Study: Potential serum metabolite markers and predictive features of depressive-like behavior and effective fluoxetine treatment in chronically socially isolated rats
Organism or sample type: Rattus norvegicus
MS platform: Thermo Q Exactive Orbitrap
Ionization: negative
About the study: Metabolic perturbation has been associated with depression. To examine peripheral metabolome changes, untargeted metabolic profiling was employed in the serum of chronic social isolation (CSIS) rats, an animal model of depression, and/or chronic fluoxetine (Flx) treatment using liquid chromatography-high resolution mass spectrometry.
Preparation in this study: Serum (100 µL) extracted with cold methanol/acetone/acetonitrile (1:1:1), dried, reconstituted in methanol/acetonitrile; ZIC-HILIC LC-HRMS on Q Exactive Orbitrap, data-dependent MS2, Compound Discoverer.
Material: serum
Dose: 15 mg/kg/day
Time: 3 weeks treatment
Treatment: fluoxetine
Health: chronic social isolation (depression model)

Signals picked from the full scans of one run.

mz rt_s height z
119.0184 740 3.0e4 -
138.0319 740 2.6e4 -
136.0390 740 2.4e4 -
85.0300 740 1.9e4 -
181.0727 740 1.5e4 -
123.0101 740 1.3e4 -
132.8691 743 1.9e5 -
308.0987 743 3.5e4 -
520.9096 743 1.7e4 -
221.0308 743 1.2e4 -
384.9355 747 4.0e4 -
360.9742 747 2.6e4 -
204.0486 747 1.4e4 -
160.0229 747 1.2e4 -
496.9492 747 1.1e4 -
140.0113 747 9.9e3 -
124.0165 747 9.6e3 -
101.0254 750 4.4e5 -
129.0571 750 2.9e5 -
134.8662 750 2.7e5 -
162.0782 750 2.0e5 -
128.9609 750 1.3e5 -
235.9265 750 1.3e5 -
129.9770 750 1.2e5 -
136.8644 750 1.2e5 -
155.8753 750 9.9e4 -
157.8732 750 6.0e4 -
292.9866 750 3.2e4 -
362.8753 750 2.5e4 -
230.0648 750 2.3e4 -
138.8614 750 1.8e4 -
164.0728 750 1.7e4 -
98.9079 750 1.7e4 -
159.0309 750 1.7e4 -
428.9614 750 1.4e4 -
94.9257 750 1.3e4 -
306.9991 750 1.2e4 -
139.0526 750 1.2e4 -
166.0519 750 1.1e4 -
264.9344 750 1.1e4 -
233.0281 750 9.6e3 -
125.0369 750 8.1e3 -
174.0028 753 3.5e5 1
201.0388 753 3.0e5 1
227.1042 753 2.9e5 1
269.0878 753 2.1e5 1
146.9671 753 1.6e5 -
307.1147 753 1.1e5 1
247.0436 753 5.6e4 -
89.0018 753 4.9e4 -
89.0351 753 3.3e4 -
99.9267 753 2.7e4 -
295.0910 753 2.6e4 -
351.0566 753 2.6e4 -
281.1076 753 2.4e4 -
858.4595 753 1.9e4 -
375.1021 753 1.8e4 -
307.0644 753 1.5e4 -
165.0566 753 1.5e4 -
238.9500 753 1.4e4 -
148.9812 753 1.3e4 -
130.9589 753 1.1e4 -
210.0706 753 1.0e4 -
303.2328 753 9.8e3 -
172.0989 753 8.4e3 -
157.0376 753 8.2e3 -
293.0368 757 6.8e4 -
172.9587 757 5.9e4 -
400.1120 757 3.7e4 -
300.1929 757 2.3e4 -
92.9286 757 1.6e4 -
77.0156 757 1.5e4 -
185.0575 760 4.5e5 1
225.0499 760 2.3e5 -
141.0681 760 9.8e4 -
129.0206 760 4.6e4 -
89.0421 760 2.0e4 -
114.9354 760 1.2e4 -
91.0293 763 2.1e5 -
147.0311 763 1.7e5 -
66.0097 763 8.2e4 -
221.0127 763 7.2e4 -
114.0573 763 6.7e4 -
175.0733 763 6.2e4 -
72.9932 763 6.1e4 -
422.1269 763 4.1e4 -
115.0049 763 3.4e4 -
429.1248 763 3.2e4 -
361.0228 763 2.9e4 -
332.1078 763 2.0e4 -
127.0050 763 1.8e4 -
229.9527 763 1.3e4 -
191.0570 763 1.3e4 -
294.1794 763 1.3e4 -
209.0562 763 1.2e4 -
315.0931 763 1.0e4 -
155.9530 763 9.4e3 -
146.0259 763 9.1e3 -
324.0934 763 8.6e3 -
141.0569 763 8.0e3 -
149.0466 766 2.8e5 -
133.0154 766 2.7e5 -
237.0844 766 2.2e5 -
175.0868 766 2.1e5 -
132.0809 766 1.5e5 -
157.0628 766 1.5e5 -
632.2047 766 1.4e5 -
210.0657 766 1.4e5 -
286.0602 766 1.2e5 1
220.0944 766 1.1e5 -
310.0633 766 8.9e4 -
439.1535 766 8.6e4 -
232.0473 766 6.1e4 -
89.0341 766 6.0e4 -
259.0658 766 6.0e4 -
286.1019 766 5.3e4 -
144.0314 766 3.6e4 -
112.0167 766 2.5e4 -
234.0443 766 1.7e4 -
152.0034 766 1.4e4 -
124.0416 766 1.3e4 -
112.0418 766 1.2e4 -
116.0447 766 1.2e4 -
259.0935 766 1.2e4 -
165.0317 766 1.1e4 -
112.0055 766 1.1e4 -
215.0105 766 9.7e3 -
378.0509 770 2.4e4 -
171.0421 770 2.0e4 -
354.0892 770 1.2e4 -
94.9816 770 1.2e4 -
153.0316 770 1.0e4 -
101.0255 773 3.3e5 -
86.0002 773 2.0e5 -
172.9587 773 6.4e4 -
89.0478 773 6.2e4 -
540.3305 773 1.9e4 1
189.0525 773 1.1e4 -
269.0878 776 1.7e5 -
97.0128 776 9.9e4 -
220.0080 776 5.6e4 -
832.8757 776 4.8e4 2
633.2081 776 4.0e4 -
218.9639 776 3.2e4 -
280.0285 776 2.6e4 -
529.7551 776 2.2e4 2
267.0722 776 1.5e4 -
250.0183 776 1.4e4 -
308.9962 776 9.6e3 -
277.0542 776 8.5e3 -
172.0237 776 7.4e3 -
401.2154 780 3.1e5 1
89.0224 780 2.8e5 -
268.0860 780 2.7e5 -
178.0729 780 4.4e4 -
262.9895 780 4.3e4 -
129.0206 780 3.4e4 -
138.0320 780 3.2e4 -
423.1972 780 2.7e4 -
166.0155 780 1.6e4 -
171.0673 780 9.2e3 -
588.3304 780 8.6e3 -
340.9598 780 8.5e3 -
139.0525 780 7.6e3 -
233.0782 783 2.5e5 -
296.0863 783 1.9e5 -
303.1309 783 1.5e5 -
549.1671 783 5.6e4 -
364.0739 783 4.9e4 -
255.0599 783 3.0e4 -
266.0881 783 2.1e4 -
175.0257 783 1.7e4 -
325.1129 783 1.4e4 -
201.9583 783 8.9e3 -
66.0097 786 7.6e4 -
215.0335 786 5.6e4 -
89.0339 786 3.9e4 -
112.9829 786 2.6e4 -
77.0157 786 1.4e4 -
234.0234 786 1.0e4 -
75.9666 786 7.8e3 -
73.9708 790 9.8e4 -
131.0474 790 7.9e4 -
236.0781 790 2.9e4 -
208.9352 790 1.3e4 -
387.1145 790 1.2e4 -
75.0090 793 4.2e5 -
146.9671 793 3.0e5 -
129.9770 793 9.2e4 -
248.9607 793 5.5e4 -
293.0813 793 4.1e4 -
360.9741 793 2.0e4 -
177.0129 793 1.2e4 -
428.9616 793 1.1e4 -
258.0749 793 1.0e4 -
405.0004 793 9.9e3 -
282.9578 793 8.2e3 -
180.8797 793 8.1e3 -
162.0207 793 7.9e3 -
201.0522 793 7.9e3 -
394.8906 796 8.2e3 -
78.9191 796 7.7e3 -
89.0467 800 5.3e4 -
162.8950 800 2.7e4 -
117.9301 800 2.5e4 -
259.0128 800 1.7e4 -
205.0836 800 1.7e4 -
280.1037 800 1.3e4 -
61.9883 803 4.7e5 -
126.9372 803 3.8e5 -
86.0002 803 2.2e5 -
275.0319 803 1.9e5 -
239.0347 803 5.6e4 -
314.0187 803 4.8e4 -
129.0206 803 3.5e4 -
296.0081 803 1.7e4 -
336.1414 803 1.1e4 -
94.9815 803 1.1e4 -
268.1036 803 8.8e3 -
144.9929 803 8.0e3 -
164.0477 803 7.9e3 -
191.9947 803 7.8e3 -
696.3273 807 1.6e5 2
71.0139 807 1.2e5 -
112.9901 807 5.4e4 -
147.0423 807 3.1e4 -
242.0522 807 3.1e4 -
260.0887 807 2.8e4 -
286.1772 807 2.4e4 -
241.1312 807 1.7e4 -
232.9250 807 1.2e4 -
326.9034 807 1.1e4 -
173.9584 807 7.7e3 -
210.9322 807 7.4e3 -
580.2788 810 4.9e5 2
666.3215 810 1.5e5 2
116.9085 810 1.4e5 -
648.1995 810 3.4e4 -
591.2694 810 2.4e4 2
112.9914 810 2.3e4 -
213.9112 810 1.3e4 -
312.1300 810 9.9e3 -
306.9190 810 9.3e3 -
641.7938 813 9.7e4 2
70.1472 813 5.1e4 -
188.9871 813 4.6e4 -
171.9479 813 4.6e4 -
197.9638 813 2.8e4 -
142.9829 813 1.3e4 -
243.9681 817 8.9e4 -
89.0029 817 6.0e4 -
307.1147 817 4.0e4 -
652.7852 817 3.5e4 -
110.9866 817 2.7e4 -
217.0302 817 1.6e4 -
187.0087 817 1.6e4 -
306.9992 817 1.3e4 -
170.9453 817 1.2e4 -
154.0633 817 1.0e4 -
337.0129 817 9.7e3 -
118.0061 817 9.1e3 -
61.9883 820 4.7e5 -
775.3618 820 3.6e5 2
83.0255 820 8.9e4 -
786.3533 820 2.3e4 -
244.0940 820 1.4e4 -
98.9079 820 9.3e3 -
116.9085 823 1.6e5 -
118.9054 823 1.4e5 -
115.0414 823 9.6e4 -
89.0469 823 5.0e4 -
258.0388 823 3.3e4 -
121.9454 823 2.0e4 -
148.9811 823 1.7e4 -
77.0156 823 1.4e4 -
238.9321 823 1.0e4 -
164.8920 823 9.0e3 -
168.0311 823 8.2e3 -
186.0464 823 8.1e3 -
75.0090 827 4.2e5 -
129.0571 827 2.9e5 -
86.0002 827 2.0e5 -
89.0022 827 6.1e4 -
119.9483 827 4.8e4 -
161.0578 827 4.1e4 -
211.9141 827 1.8e4 -
134.0009 827 1.5e4 -
259.1198 827 1.3e4 -
235.9539 827 1.2e4 -
264.9343 827 1.0e4 -
541.3342 827 8.4e3 -
164.8371 827 8.2e3 -
171.9874 827 8.0e3 -
89.0224 830 3.0e5 -
333.0593 830 1.1e5 -
235.9265 830 6.2e4 -
89.0158 830 4.2e4 -
180.8796 830 9.4e3 -
135.0312 833 4.5e5 -
568.3622 833 1.3e4 -
152.0364 833 1.1e4 -
559.2039 837 1.5e5 1
346.1273 837 1.0e5 -
627.1919 837 6.4e4 -
292.0724 837 5.9e4 -
438.0757 837 5.4e4 -
356.0987 837 4.3e4 -
319.0912 837 3.9e4 -
159.8705 837 2.7e4 -
695.1788 837 2.7e4 -
168.0440 837 2.6e4 -
75.5269 837 2.3e4 -
163.9093 837 2.1e4 -
294.0693 837 2.1e4 -
78.9580 837 1.9e4 -
506.0629 837 1.8e4 -
91.0014 837 1.5e4 -
671.2175 837 1.5e4 -
186.9236 837 1.5e4 -
360.0595 837 1.3e4 -
146.9624 837 1.2e4 -
448.0318 837 1.1e4 -
154.9973 837 9.6e3 -
110.0010 837 9.5e3 -
162.0207 837 8.7e3 -
574.0503 837 7.6e3 -
75.0090 840 4.3e5 -
201.0388 840 3.8e5 1
370.0884 840 2.3e5 1
302.1190 840 4.2e4 -
247.0436 840 3.6e4 -
138.0320 840 3.0e4 -
146.0470 840 2.9e4 -
414.1147 840 2.5e4 -
152.9970 840 2.1e4 -
224.0684 840 1.5e4 -
739.2051 840 1.3e4 -
199.0231 840 1.2e4 -
428.0471 840 8.0e3 -
155.8753 843 1.8e5 -
157.8732 843 8.5e4 -
89.0475 843 6.9e4 -
204.0486 843 2.7e4 -
185.0131 843 2.6e4 -
482.1023 843 1.8e4 -
77.0156 843 1.7e4 -
165.9070 843 1.5e4 -
550.0895 843 1.5e4 -
160.0229 843 1.1e4 -
187.0233 843 8.3e3 -
191.0681 846 2.3e4 -
661.3052 846 2.1e4 2
127.0044 846 1.1e4 -
180.9244 846 9.5e3 -
116.0447 846 9.0e3 -
155.0474 850 2.2e4 -
187.0087 850 1.9e4 -
224.1411 850 1.7e4 -
238.9500 850 1.5e4 -
174.0028 853 3.2e5 -
116.9085 853 1.7e5 -
102.9579 853 7.1e4 -
242.0521 853 3.0e4 -
124.0086 853 2.6e4 -
178.8814 853 2.1e4 -
217.0302 853 1.9e4 -
360.9740 853 1.6e4 -
280.0284 853 1.3e4 -
428.9610 853 9.4e3 -
121.0723 853 7.6e3 -
61.9883 856 5.1e5 -
129.0570 856 3.1e5 -
71.0139 856 1.1e5 -
66.0097 856 7.4e4 -
119.9483 856 6.3e4 -
237.0555 856 5.1e4 -
711.8291 856 3.3e4 2
187.0427 856 3.1e4 -
292.9865 856 2.6e4 -
92.9286 856 2.6e4 -
195.9927 856 2.3e4 -
94.9258 856 1.8e4 -
235.9539 856 1.3e4 -
405.0000 856 1.0e4 -
244.9681 856 1.0e4 -
152.0033 856 9.7e3 -
170.9452 856 9.5e3 -
232.9250 856 9.2e3 -
75.9666 856 8.1e3 -
282.9576 856 7.5e3 -
157.0162 856 7.5e3 -
350.9448 860 7.8e3 -
89.0481 863 5.3e4 -
156.0062 863 8.1e3 -
142.9829 863 7.8e3 -
227.1154 866 2.4e5 1
146.9842 866 5.1e4 -
262.9895 866 3.2e4 -
208.9352 866 1.6e4 -
123.0294 866 8.7e3 -
